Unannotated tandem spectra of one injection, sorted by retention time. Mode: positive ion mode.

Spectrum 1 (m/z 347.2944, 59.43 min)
97.136:64 107.952:66 109.143:83 137.108:55 146.964:77 149.019:65 183.965:64 223.812:100 277.810:57 329.269:83

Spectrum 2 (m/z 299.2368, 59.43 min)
54.970:24 56.966:100 83.006:27 84.993:22 99.013:23 226.906:24 257.171:33 280.833:73 281.271:39 283.006:64

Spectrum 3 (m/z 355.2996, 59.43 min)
56.957:5 59.048:2 66.940:2 72.962:63 74.898:2 91.040:76 266.898:6 267.254:2 269.145:14 285.062:100

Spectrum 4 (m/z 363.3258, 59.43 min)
56.920:57 85.047:3 148.945:100 167.120:4 221.131:3 251.025:16 269.933:2 313.288:2 345.311:3 345.931:4

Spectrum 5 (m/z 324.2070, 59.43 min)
56.925:31 58.993:100 86.997:46 97.034:34 101.085:50 115.059:25 117.052:30 147.118:23 212.131:40 220.138:19

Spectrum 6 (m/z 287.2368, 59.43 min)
56.954:76 69.020:80 70.073:80 99.097:81 109.094:79 111.097:98 119.076:84 235.071:71 270.129:100 271.115:63

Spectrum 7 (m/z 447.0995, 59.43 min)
56.925:18 70.962:33 73.042:30 91.006:23 99.102:20 148.984:100 166.955:22 342.924:26 358.949:18 361.062:98

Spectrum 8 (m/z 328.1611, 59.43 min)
72.965:7 91.024:8 98.945:12 154.031:4 221.037:70 225.017:34 226.951:6 233.992:4 238.276:6 239.024:100

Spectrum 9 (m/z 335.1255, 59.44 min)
148.967:100 149.914:71 151.093:25 172.876:31 185.137:22 206.919:24 254.048:26 254.966:22 294.213:21 318.290:30

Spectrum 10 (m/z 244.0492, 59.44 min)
54.975:88 72.923:22 83.042:100 84.892:9 111.933:12 129.950:7 132.052:10 159.940:39 188.046:9 216.067:20

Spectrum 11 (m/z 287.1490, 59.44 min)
64.925:21 69.077:75 85.103:23 97.047:22 99.062:100 111.070:73 161.009:32 161.848:31 217.986:22 269.086:49

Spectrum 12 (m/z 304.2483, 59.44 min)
55.005:4 56.999:3 68.979:41 81.089:3 99.000:9 111.112:100 113.030:19 143.037:4 199.136:8 214.945:6

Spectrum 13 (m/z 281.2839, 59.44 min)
56.889:39 69.001:23 72.939:51 91.028:58 109.089:31 123.132:33 150.001:32 151.058:48 265.026:75 266.947:100

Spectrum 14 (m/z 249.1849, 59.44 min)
56.953:44 57.904:41 69.019:33 78.943:27 81.041:100 101.087:93 161.090:30 161.941:52 206.052:43 232.140:78

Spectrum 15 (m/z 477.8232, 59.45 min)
168.008:63 226.073:64 226.991:58 239.058:65 241.304:81 296.095:65 298.906:52 371.061:51 372.108:71 460.940:100

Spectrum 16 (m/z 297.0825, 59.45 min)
72.920:36 91.010:25 93.105:15 98.977:19 225.976:37 227.029:72 228.063:100 228.948:27 235.938:14 284.196:20

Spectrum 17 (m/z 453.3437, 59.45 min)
100.104:11 137.155:9 209.154:9 210.200:11 225.235:9 369.417:12 378.345:8 393.134:10 435.132:33 453.348:100

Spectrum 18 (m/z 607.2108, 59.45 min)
149.041:44 166.971:32 221.164:62 222.005:37 225.186:58 226.086:44 239.122:100 240.007:33 295.977:27 300.125:32

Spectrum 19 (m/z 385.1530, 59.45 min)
73.038:25 149.033:31 221.167:25 223.085:31 225.062:67 226.056:23 227.009:100 239.101:23 241.030:38 301.072:27

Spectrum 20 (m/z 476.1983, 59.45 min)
221.118:61 222.189:65 223.130:49 227.083:60 239.128:56 241.049:73 297.206:56 298.150:60 302.035:100 372.284:50

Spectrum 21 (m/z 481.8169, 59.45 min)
257.001:32 299.251:47 317.899:30 355.050:32 387.146:47 408.025:84 413.870:49 425.793:100 428.899:32 431.950:31

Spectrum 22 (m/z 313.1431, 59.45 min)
54.971:67 80.980:42 91.072:100 92.079:70 121.013:61 139.110:99 148.974:81 149.968:42 203.068:84 226.123:56

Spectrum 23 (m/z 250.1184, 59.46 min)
57.023:51 79.021:48 81.006:100 98.986:59 101.080:39 161.066:90 162.174:73 163.044:31 194.179:47 221.972:41

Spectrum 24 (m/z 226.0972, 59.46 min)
54.953:100 57.009:2 69.033:4 72.931:18 83.070:52 84.938:3 109.118:2 121.086:3 123.042:2 209.076:6

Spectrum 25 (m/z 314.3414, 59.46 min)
54.911:74 56.988:6 81.081:37 91.033:100 92.058:62 148.995:41 149.998:29 153.039:5 225.147:86 226.030:5

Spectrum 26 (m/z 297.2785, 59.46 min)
54.956:28 57.001:17 69.012:9 73.040:23 91.007:27 225.050:39 225.994:17 227.049:100 281.029:9 283.091:16

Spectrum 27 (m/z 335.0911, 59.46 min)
56.993:13 85.075:47 121.067:57 122.992:12 149.111:100 240.933:36 250.059:13 275.208:14 306.828:12 317.341:21

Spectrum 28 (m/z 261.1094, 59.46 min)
56.997:56 112.996:47 135.022:45 148.892:34 159.823:100 162.978:46 173.013:44 219.043:100 243.095:92 244.013:61

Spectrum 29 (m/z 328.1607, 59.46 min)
98.971:100 129.016:5 174.892:11 177.212:4 187.129:3 221.122:4 222.073:13 226.088:5 239.002:4 239.998:13

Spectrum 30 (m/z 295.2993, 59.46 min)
73.033:20 91.029:19 224.940:100 227.072:13 229.002:2

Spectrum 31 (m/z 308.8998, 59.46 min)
56.913:18 58.997:100 99.007:4 111.076:3 117.147:14 123.006:8 136.996:3 146.958:4 263.204:3 291.146:3

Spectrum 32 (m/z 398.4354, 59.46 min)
56.977:100 58.899:19 70.955:39 84.976:25 97.009:18 131.104:26 165.094:23 166.946:17 317.179:18 362.209:25

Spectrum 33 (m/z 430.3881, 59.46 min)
72.980:21 91.074:26 98.928:29 141.049:14 149.103:21 203.935:17 216.261:17 269.151:15 359.050:35 360.029:100

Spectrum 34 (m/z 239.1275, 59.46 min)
55.013:50 56.898:100 69.026:49 71.096:28 83.098:44 95.075:35 105.061:33 121.129:25 135.141:25 223.089:86

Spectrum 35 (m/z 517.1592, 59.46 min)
72.938:21 91.119:17 221.015:77 225.091:92 226.976:17 239.058:100 284.939:16 354.978:32 358.900:13 517.165:14

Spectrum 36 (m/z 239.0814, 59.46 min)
57.052:11 58.922:9 73.016:22 89.032:24 91.009:69 94.970:8 105.047:27 133.044:13 137.131:7 221.066:100

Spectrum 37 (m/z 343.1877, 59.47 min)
72.956:63 90.995:45 93.091:18 99.063:17 104.977:84 163.037:90 202.085:58 220.121:100 325.251:19 326.923:36

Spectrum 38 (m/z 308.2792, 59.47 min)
56.961:66 58.903:77 99.084:21 101.040:100 115.051:22 120.984:18 121.999:23 212.863:16 248.921:16 291.168:22

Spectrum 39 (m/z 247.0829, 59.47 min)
56.920:45 69.004:45 100.112:53 108.949:40 159.164:40 163.077:47 177.002:50 223.899:100 224.230:69 229.051:59

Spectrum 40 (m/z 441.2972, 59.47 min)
58.989:7 99.031:100 99.971:28 109.076:7 115.121:11 152.865:7 300.981:6 329.158:7 353.029:41 353.369:10

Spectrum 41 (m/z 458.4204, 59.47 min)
109.080:34 127.008:100 152.904:19 181.067:33 198.804:40 199.172:14 203.043:57 317.012:12 396.374:12 439.089:11

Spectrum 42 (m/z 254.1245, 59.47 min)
86.875:69 95.132:100 98.892:93 130.937:45 136.920:43 142.001:51 197.884:53 209.253:65 229.963:92 236.099:80

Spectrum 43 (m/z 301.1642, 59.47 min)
98.993:39 113.040:35 158.922:25 187.152:23 211.001:35 215.954:67 241.880:100 254.867:42 259.914:24 283.146:63

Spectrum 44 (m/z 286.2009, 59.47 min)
69.091:35 85.113:28 144.966:100 160.901:52 162.969:99 216.827:38 218.915:73 219.268:62 233.117:26 269.866:59

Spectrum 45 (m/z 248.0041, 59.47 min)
56.945:43 99.006:37 108.131:40 167.157:40 194.982:53 202.034:79 213.264:36 225.000:100 230.171:50 238.103:39

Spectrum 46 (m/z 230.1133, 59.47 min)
54.963:6 69.015:15 88.052:5 97.136:3 100.029:100 108.115:19 114.034:11 115.131:9 150.955:4 211.160:4

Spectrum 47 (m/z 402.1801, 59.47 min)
99.064:100 100.026:33 221.112:27 222.105:37 225.098:66 225.960:71 239.081:29 240.119:53 296.193:50 299.967:25

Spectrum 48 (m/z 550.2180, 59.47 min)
220.970:44 222.027:75 223.061:58 224.111:55 224.967:71 226.102:39 240.038:100 241.066:64 242.036:41 370.250:41

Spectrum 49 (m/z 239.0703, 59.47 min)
44.916:34 56.947:12 72.965:45 89.045:27 91.064:60 95.079:15 104.953:24 123.152:14 133.158:14 221.071:100

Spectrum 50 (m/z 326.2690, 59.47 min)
57.030:30 58.981:100 85.102:11 88.084:25 89.031:18 117.088:15 121.083:18 164.936:12 175.102:11 183.047:24

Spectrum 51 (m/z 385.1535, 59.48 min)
71.047:19 100.952:29 111.085:72 129.045:100 147.122:44 226.001:26 227.998:21 242.029:21 284.956:22 355.163:23

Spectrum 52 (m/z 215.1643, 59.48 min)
54.922:12 68.968:19 100.007:34 121.102:100 127.077:12 128.017:18 141.969:9 158.979:9 167.964:9 179.945:10

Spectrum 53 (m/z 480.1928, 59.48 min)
221.267:42 221.798:35 227.087:51 240.940:68 242.031:36 299.119:63 301.063:81 356.982:43 371.215:39 373.042:100

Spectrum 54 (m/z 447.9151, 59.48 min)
90.871:22 98.977:100 209.065:54 210.921:20 344.047:29 345.876:20 359.849:34 360.989:25 361.955:42 362.281:19

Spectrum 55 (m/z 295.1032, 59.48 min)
54.904:30 71.004:19 72.936:30 90.984:25 92.990:19 182.113:26 225.966:26 227.083:63 228.026:100 284.074:26

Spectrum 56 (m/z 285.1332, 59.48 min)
56.961:48 62.949:35 88.091:61 99.076:96 142.079:86 143.054:68 144.042:75 159.907:94 215.949:53 269.034:100

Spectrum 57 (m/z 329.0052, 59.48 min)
91.019:100 149.042:44 155.034:10 201.103:10 210.054:12 221.069:14 223.111:39 239.113:19 241.048:43 313.039:10

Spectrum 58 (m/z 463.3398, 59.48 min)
73.087:18 149.003:10 167.048:6 224.986:7 340.854:5 341.989:23 343.980:5 358.887:23 360.022:100 430.040:46

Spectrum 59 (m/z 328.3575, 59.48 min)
72.907:12 91.061:8 154.074:10 221.064:100 224.936:40 226.982:7 238.837:40 239.186:81 251.964:5 328.362:22

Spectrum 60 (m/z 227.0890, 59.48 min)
54.916:100 56.998:3 72.987:22 83.065:54 84.993:3 95.086:3 111.055:3 121.033:3 209.165:6 227.090:46

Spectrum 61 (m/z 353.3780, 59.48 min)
54.975:33 57.008:100 71.038:51 82.958:26 85.037:31 97.055:57 99.106:94 111.106:44 165.186:22 289.059:20

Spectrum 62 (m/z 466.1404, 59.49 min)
179.172:32 223.001:34 225.059:27 330.238:29 361.240:23 361.841:42 362.936:100 363.308:55 383.867:23 433.059:39

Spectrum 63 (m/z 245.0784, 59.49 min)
54.927:37 82.971:38 84.104:25 121.082:24 144.945:67 160.965:85 162.911:100 203.948:55 216.981:68 222.029:66

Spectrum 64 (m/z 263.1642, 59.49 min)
56.900:34 104.978:34 123.067:45 137.019:40 144.896:42 161.011:57 161.826:75 163.057:100 217.076:60 219.065:58

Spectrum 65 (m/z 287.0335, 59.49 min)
54.898:26 63.010:15 69.025:35 99.013:100 111.136:27 116.991:15 161.902:20 162.954:14 218.012:11 268.877:15

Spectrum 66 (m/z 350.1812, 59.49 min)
54.913:32 99.079:100 147.181:71 147.858:61 171.061:86 226.850:24 229.100:69 229.816:55 230.168:52 332.110:22

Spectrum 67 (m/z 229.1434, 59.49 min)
54.906:5 68.990:14 83.036:5 88.057:4 100.019:100 108.064:23 114.053:12 115.047:8 142.104:4 150.948:5

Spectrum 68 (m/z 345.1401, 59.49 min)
85.030:5 91.129:6 163.072:4 204.022:22 222.037:66 255.006:4 288.834:4 328.018:4 328.379:4 345.140:100

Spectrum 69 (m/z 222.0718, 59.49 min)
72.955:99 74.005:52 86.962:10 91.030:100 92.033:59 94.960:5 100.088:8 166.030:7 204.021:72 208.042:6

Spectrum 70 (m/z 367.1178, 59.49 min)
56.990:13 58.940:30 91.121:6 120.985:6 158.067:6 226.040:57 244.038:100 274.928:10 296.895:7 348.925:9

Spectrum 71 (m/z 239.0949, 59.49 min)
44.910:14 72.997:36 89.080:14 91.033:28 92.010:19 149.122:13 158.102:15 167.898:17 194.184:15 222.031:100

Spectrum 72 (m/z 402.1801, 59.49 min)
222.963:64 224.058:45 226.136:73 227.041:100 228.070:45 240.195:42 240.931:44 242.175:66 297.085:72 298.076:44

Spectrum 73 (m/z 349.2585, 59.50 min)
56.967:26 59.007:9 98.951:10 99.979:9 147.053:100 149.002:15 163.043:8 228.908:26 275.088:7 331.109:6

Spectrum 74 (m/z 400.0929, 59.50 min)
57.025:33 71.057:32 85.031:17 88.062:37 128.952:24 199.040:27 214.902:24 240.885:26 258.845:100 276.703:17

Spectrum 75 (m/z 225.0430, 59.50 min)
55.003:100 73.000:19 83.075:50 209.102:4

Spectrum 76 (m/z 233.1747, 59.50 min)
57.003:100 58.992:64 94.909:57 107.046:29 119.132:42 144.842:38 173.191:39 177.019:51 205.033:48 215.078:74

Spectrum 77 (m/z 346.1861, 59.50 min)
87.028:33 99.018:100 108.064:57 199.208:22 222.167:52 222.862:26 223.168:45 243.045:21 257.237:38 310.152:23

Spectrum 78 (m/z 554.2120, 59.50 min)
167.003:37 223.121:100 225.114:37 239.137:53 240.120:42 241.057:35 355.136:46 357.195:48 370.840:35 371.235:49

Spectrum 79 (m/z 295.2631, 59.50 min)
73.037:22 91.067:21 225.023:100 226.981:15

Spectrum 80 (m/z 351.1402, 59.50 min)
57.002:10 101.060:100 120.133:8 149.010:9 199.150:8 209.966:8 228.042:65 274.881:10 289.144:8 333.205:16

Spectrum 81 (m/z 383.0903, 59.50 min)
96.940:28 114.851:21 123.137:22 216.122:50 235.013:23 241.828:100 242.255:53 259.994:50 319.013:24 326.900:27

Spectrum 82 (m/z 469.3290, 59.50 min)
82.982:61 101.978:66 141.850:52 167.875:45 253.313:47 333.011:46 356.203:49 404.313:100 443.757:41 451.350:39

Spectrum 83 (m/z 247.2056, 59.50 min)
56.950:35 73.025:35 97.033:29 114.948:32 116.052:29 121.075:31 163.026:52 173.124:35 224.014:100 229.070:39

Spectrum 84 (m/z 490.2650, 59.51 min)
99.087:100 148.976:16 294.854:12 341.174:14 387.273:25 401.990:23 409.360:17 420.316:12 437.273:21 454.865:12

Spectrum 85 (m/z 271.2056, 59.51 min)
54.970:37 57.025:75 70.990:44 83.043:44 88.111:57 130.119:69 142.095:100 175.025:34 229.025:32 253.164:36

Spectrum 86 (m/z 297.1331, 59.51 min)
57.000:29 73.004:37 98.959:27 225.090:27 226.098:63 227.109:38 227.828:73 228.137:100 229.934:24 284.139:28

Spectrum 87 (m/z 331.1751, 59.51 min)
80.938:10 98.931:65 105.128:14 110.994:15 149.053:100 166.914:13 171.211:11 193.166:10 227.140:10 240.782:11

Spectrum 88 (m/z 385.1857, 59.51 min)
73.073:23 149.004:29 221.074:31 221.974:53 225.025:94 226.068:100 238.986:38 240.079:55 296.096:25 299.918:42

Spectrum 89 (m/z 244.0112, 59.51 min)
54.938:61 72.994:19 83.041:100 84.917:13 112.059:10 157.818:12 159.885:45 215.952:10 226.004:7 233.957:8

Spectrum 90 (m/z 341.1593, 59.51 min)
73.010:87 74.965:5 80.975:4 85.003:2 91.021:100 94.981:3 99.056:66 245.182:3 323.201:4 324.980:31

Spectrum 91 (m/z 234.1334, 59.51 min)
44.930:16 54.947:15 83.014:13 89.091:16 98.999:11 111.130:47 129.056:11 154.955:60 173.089:82 217.122:100

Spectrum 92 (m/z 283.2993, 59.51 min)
54.924:10 88.077:36 142.041:100

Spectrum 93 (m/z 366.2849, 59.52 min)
57.003:89 59.011:41 89.041:19 101.091:100 115.094:78 157.115:27 224.896:19 305.993:18 320.116:22 348.876:17

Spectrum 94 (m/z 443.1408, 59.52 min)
57.057:8 71.077:13 121.109:5 139.110:15 167.029:4 185.063:28 203.119:100 222.022:5 239.061:6 239.993:4

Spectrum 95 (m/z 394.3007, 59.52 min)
86.967:17 90.078:10 99.901:16 113.003:10 148.999:14 151.064:13 251.844:13 252.862:10 334.281:9 394.296:100

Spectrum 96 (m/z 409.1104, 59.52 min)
163.159:19 229.088:69 230.008:68 256.252:31 270.955:45 272.138:100 273.000:30 275.904:23 360.291:18 392.088:35

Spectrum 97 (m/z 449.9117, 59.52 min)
91.113:16 98.964:100 211.092:21 212.927:16 297.249:16 300.104:27 320.943:18 322.912:22 345.375:20 354.999:33

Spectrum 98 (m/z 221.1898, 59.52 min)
73.017:97 74.981:3 91.049:100 93.009:3 95.054:8 105.020:3 137.018:3 150.904:2 161.016:2 206.973:4

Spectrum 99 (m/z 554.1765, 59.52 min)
151.039:45 169.002:62 223.093:71 239.089:63 240.045:87 241.027:100 297.060:68 298.826:51 355.152:65 357.080:62

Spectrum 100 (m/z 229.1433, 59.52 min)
69.915:33 83.040:53 88.973:25 100.076:100 101.141:75 108.017:36 114.086:44 135.051:27 156.150:25 201.961:46

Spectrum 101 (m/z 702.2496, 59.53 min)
169.037:58 224.931:95 225.955:36 227.974:39 283.057:28 297.024:100 299.922:36 355.281:31 439.223:46 686.455:31

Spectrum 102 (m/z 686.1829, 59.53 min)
73.065:43 224.998:60 342.845:39 355.076:58 357.046:84 358.967:81 360.086:47 360.822:51 361.125:69 431.091:100

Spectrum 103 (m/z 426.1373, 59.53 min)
56.917:14 71.028:19 97.073:6 122.115:6 139.169:35 140.090:20 185.048:33 186.088:20 203.173:100 204.116:62

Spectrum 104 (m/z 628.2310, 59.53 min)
223.086:63 225.088:49 225.946:54 226.966:100 239.105:76 240.050:39 240.891:44 241.248:41 297.000:48 301.262:36

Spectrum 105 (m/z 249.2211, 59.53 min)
56.984:61 59.013:20 109.042:20 118.014:47 136.989:26 149.155:16 161.070:91 175.036:17 193.035:100 231.081:22

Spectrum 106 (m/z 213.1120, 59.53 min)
45.923:13 56.926:29 68.981:12 87.962:25 94.987:100 97.111:15 112.097:14 114.030:14 141.115:60 157.907:24

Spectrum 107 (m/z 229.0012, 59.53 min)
54.980:71 56.930:57 104.962:81 121.063:91 133.114:73 157.014:58 170.984:61 174.949:60 203.046:68 213.009:100

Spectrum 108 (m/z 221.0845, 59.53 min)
72.952:24 75.054:12 81.084:4 91.073:30 93.093:13 95.048:5 148.999:100 177.040:7 205.129:5 208.966:11

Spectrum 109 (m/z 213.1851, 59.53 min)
54.962:46 57.019:36 69.047:100 83.040:25 97.064:28 99.078:58 121.051:27 126.004:31 141.062:50 157.047:20

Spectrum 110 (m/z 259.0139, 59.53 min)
54.919:51 57.023:73 98.980:61 111.049:57 129.028:69 142.048:54 158.879:70 175.079:44 213.064:72 215.068:100

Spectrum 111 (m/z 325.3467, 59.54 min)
56.905:100 58.944:37 69.066:61 71.037:43 95.002:31 97.078:65 223.095:25 232.916:37 261.285:27 307.182:45

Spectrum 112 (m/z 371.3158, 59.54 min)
72.998:67 91.048:61 101.135:15 111.076:21 129.000:30 129.980:18 284.932:46 286.978:100 355.068:18 357.036:45

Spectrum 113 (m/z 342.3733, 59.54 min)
54.931:46 56.918:100 71.092:43 72.982:48 85.095:37 90.939:86 94.967:37 99.013:89 99.957:50 325.659:34

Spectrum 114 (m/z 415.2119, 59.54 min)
73.017:31 91.073:32 119.106:83 149.087:4 201.869:4 214.242:4 326.968:6 339.948:4 344.884:100 396.990:6

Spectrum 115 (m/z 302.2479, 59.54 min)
54.920:10 80.975:5 93.076:4 98.987:100 102.053:5 125.120:4 141.165:13 163.198:4 202.153:4 213.113:12

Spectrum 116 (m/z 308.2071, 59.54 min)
58.958:31 100.999:100 114.999:27 120.965:74 121.976:38 129.068:12 163.972:11 248.866:21 252.121:15 290.333:14

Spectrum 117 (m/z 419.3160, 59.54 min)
56.988:37 71.019:32 85.054:23 140.823:11 149.086:25 150.995:9 171.031:95 172.091:100 375.185:9 379.105:13

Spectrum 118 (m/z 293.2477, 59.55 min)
57.018:6 85.093:6 95.048:10 100.993:100 123.167:10 149.042:11 161.117:5 236.991:8 257.258:5 274.901:5

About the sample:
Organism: Homo sapiens
Acquired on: Orbitrap Eclipse
Preparation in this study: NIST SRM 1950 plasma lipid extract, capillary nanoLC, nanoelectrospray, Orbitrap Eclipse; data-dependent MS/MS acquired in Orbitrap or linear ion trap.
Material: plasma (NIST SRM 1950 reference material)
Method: MS/MS in quadrupole linear ion trap
Dataset: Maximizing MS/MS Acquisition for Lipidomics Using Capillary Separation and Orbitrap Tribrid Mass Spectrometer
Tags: lipidomics, nanoLC, tribrid instrument
Repository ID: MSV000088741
